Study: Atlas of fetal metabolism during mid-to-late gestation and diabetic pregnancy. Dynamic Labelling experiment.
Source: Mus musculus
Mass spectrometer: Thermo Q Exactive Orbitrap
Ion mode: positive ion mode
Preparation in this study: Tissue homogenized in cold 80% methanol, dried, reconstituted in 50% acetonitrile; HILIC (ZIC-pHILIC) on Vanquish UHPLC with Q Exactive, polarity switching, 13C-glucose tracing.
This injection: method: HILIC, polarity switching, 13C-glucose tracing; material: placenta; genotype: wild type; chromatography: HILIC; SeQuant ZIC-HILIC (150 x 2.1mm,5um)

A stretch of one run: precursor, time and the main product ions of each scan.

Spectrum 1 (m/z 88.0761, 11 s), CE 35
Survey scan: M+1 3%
<pre>
68.0715 0.01
70.0658 0.26
85.1156 0.02
88.0762 1.00
</pre>

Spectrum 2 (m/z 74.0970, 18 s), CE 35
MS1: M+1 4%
<pre>
54.6673 0.02
67.1168 0.01
74.0970 1.00
</pre>

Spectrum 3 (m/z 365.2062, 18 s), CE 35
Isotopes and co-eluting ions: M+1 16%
<pre>
50.6568 0.02
91.2360 0.04
103.0398 0.05
106.5587 0.03
134.2169 0.04
193.1336 1.00
238.5114 0.04
239.1384 0.06
</pre>

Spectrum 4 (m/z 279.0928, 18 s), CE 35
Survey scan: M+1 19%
<pre>
54.9455 0.03
72.9478 0.04
137.9859 0.04
149.0239 0.16
169.8392 0.05
179.1864 0.04
219.0568 0.33
233.2478 0.04
279.0934 1.00
</pre>

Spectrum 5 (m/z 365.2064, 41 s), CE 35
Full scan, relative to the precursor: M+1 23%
<pre>
70.0377 0.03
103.0393 0.05
136.9165 0.03
165.1404 0.03
172.0501 0.02
193.1336 1.00
239.1391 0.06
295.1649 0.06
</pre>

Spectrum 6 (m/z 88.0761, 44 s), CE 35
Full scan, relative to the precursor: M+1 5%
<pre>
70.0658 0.24
70.8854 0.01
88.0762 1.00
</pre>

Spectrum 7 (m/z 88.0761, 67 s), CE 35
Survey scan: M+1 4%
<pre>
51.0471 0.01
58.8909 0.01
70.0658 0.29
88.0762 1.00
</pre>

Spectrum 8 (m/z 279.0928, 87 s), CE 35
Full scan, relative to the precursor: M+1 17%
<pre>
56.0847 0.03
131.0219 0.03
149.0238 0.15
219.0567 0.30
277.1417 0.04
279.0931 1.00
</pre>

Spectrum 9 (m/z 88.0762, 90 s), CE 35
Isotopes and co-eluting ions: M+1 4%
<pre>
70.0658 0.23
70.9302 0.01
88.0763 1.00
</pre>

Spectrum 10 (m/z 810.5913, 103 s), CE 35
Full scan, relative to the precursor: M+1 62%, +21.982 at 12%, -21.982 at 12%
<pre>
60.0815 0.02
86.0969 0.15
104.1075 0.01
125.0000 0.06
154.1226 0.03
171.1493 0.02
184.0734 1.00
185.0766 0.01
</pre>

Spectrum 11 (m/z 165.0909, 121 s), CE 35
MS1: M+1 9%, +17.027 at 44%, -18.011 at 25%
<pre>
67.0550 0.37
79.0550 0.29
80.0346 0.28
81.0704 0.36
82.0656 0.26
93.0704 0.69
98.0318 0.37
107.0495 0.28
107.0861 0.99
120.0812 0.39
120.0892 0.67
121.1017 0.64
121.1143 0.25
123.0682 0.44
148.0854 0.31
149.0963 0.78
151.0628 1.00
</pre>

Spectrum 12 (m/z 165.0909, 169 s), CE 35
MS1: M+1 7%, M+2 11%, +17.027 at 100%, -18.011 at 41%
<pre>
50.7840 0.41
82.1885 0.49
84.6291 0.46
87.1813 0.48
91.0555 0.51
91.2382 0.65
108.6949 0.55
116.6766 0.55
118.2028 0.52
118.8346 0.59
120.0813 1.00
138.6739 0.53
</pre>

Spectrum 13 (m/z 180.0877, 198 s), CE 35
<pre>
60.0013 0.05
103.9475 0.06
107.0491 0.09
121.0652 0.07
135.9256 0.05
139.0753 0.33
163.0758 0.13
176.1849 0.06
180.0882 1.00
</pre>

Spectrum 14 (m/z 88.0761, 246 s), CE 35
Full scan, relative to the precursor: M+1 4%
<pre>
56.9481 0.02
58.9081 0.02
70.0657 0.10
72.0815 1.00
</pre>

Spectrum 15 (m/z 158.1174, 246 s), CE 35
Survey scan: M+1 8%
<pre>
58.0658 0.01
158.1176 1.00
</pre>

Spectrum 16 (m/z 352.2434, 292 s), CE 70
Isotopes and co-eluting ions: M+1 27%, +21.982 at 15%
<pre>
58.0659 0.07
59.0738 0.04
118.0865 1.00
</pre>

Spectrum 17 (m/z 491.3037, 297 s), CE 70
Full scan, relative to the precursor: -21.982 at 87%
<pre>
65.0671 0.05
74.0971 0.32
114.0897 0.07
120.8730 0.04
140.0682 1.00
220.0259 0.05
</pre>

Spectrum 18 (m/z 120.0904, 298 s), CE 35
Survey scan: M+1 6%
<pre>
58.0659 0.07
59.0691 0.01
59.0738 0.05
60.0769 0.01
61.0804 0.01
120.0912 1.00
</pre>

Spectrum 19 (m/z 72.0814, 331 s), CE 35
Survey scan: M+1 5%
<pre>
56.0503 0.02
57.0581 0.24
72.0814 1.00
</pre>

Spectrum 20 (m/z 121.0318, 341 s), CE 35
<pre>
64.8956 0.41
67.9061 0.40
79.1144 0.43
81.0706 1.00
89.9848 0.53
</pre>

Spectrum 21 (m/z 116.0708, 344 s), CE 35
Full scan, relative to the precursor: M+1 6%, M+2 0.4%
<pre>
70.0658 1.00
116.0709 0.30
</pre>

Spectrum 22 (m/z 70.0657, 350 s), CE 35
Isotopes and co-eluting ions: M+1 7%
<pre>
68.0502 0.02
70.0658 1.00
</pre>

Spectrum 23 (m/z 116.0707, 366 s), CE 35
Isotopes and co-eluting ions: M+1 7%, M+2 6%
<pre>
70.0658 1.00
116.0709 0.30
</pre>

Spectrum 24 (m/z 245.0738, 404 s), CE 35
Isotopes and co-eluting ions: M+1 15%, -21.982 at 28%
<pre>
83.0568 0.11
86.0606 0.23
86.1144 0.12
125.1080 0.19
245.0744 1.00
</pre>

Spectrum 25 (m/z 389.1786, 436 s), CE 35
<pre>
69.0849 0.02
73.0931 0.02
104.1074 1.00
125.0001 0.05
184.0736 0.07
195.8034 0.02
237.7704 0.02
258.1101 0.34
</pre>

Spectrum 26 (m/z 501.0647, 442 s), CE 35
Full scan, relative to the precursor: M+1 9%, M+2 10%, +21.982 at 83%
<pre>
126.0221 1.00
167.0490 0.03
251.0367 0.03
</pre>

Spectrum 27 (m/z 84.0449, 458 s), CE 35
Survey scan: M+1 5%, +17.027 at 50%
<pre>
56.0503 0.10
84.0450 1.00
</pre>

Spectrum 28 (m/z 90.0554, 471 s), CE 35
<pre>
69.8925 0.02
70.0658 0.09
72.0815 1.00
90.0555 0.06
</pre>

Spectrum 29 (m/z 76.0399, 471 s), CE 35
<pre>
52.0862 0.19
58.0658 0.22
73.4957 0.17
76.0363 0.18
76.0398 1.00
</pre>

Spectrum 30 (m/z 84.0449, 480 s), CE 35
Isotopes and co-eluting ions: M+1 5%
<pre>
56.0503 0.06
84.0450 1.00
</pre>

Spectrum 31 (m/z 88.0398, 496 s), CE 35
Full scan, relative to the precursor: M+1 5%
<pre>
51.1854 0.02
51.3262 0.02
57.1232 0.03
61.0814 0.02
70.0660 0.07
72.0815 1.00
</pre>

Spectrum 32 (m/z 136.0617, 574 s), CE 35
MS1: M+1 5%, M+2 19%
<pre>
91.0544 0.04
136.0618 1.00
</pre>

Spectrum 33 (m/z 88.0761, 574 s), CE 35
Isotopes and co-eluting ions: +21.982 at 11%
<pre>
54.9606 0.03
70.0658 0.06
72.0814 1.00
74.7690 0.03
84.1753 0.03
84.8094 0.03
</pre>

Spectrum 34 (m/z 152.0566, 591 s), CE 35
<pre>
53.0709 0.37
58.0659 0.47
81.0703 0.46
109.0648 0.53
119.0421 0.41
126.0913 1.00
</pre>

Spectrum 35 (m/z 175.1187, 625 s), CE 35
<pre>
50.0386 0.37
70.0659 1.00
88.0222 0.56
101.0181 0.43
116.0713 0.45
130.0323 0.83
133.8966 0.39
</pre>

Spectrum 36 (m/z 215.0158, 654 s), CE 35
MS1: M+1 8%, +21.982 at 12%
<pre>
91.0951 0.28
126.0095 0.22
215.0157 1.00
</pre>

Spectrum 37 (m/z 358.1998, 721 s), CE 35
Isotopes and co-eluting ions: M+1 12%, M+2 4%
<pre>
90.0918 0.01
212.0950 1.00
</pre>

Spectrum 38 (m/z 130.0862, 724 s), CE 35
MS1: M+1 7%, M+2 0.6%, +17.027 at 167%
<pre>
84.0813 1.00
130.0864 0.46
</pre>

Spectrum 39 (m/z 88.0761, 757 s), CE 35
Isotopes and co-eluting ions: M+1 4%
<pre>
58.0881 0.01
70.0658 0.24
81.0726 0.01
88.0762 1.00
</pre>

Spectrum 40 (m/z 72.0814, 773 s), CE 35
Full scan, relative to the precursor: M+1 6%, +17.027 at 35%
<pre>
57.0579 0.01
72.0815 1.00
</pre>
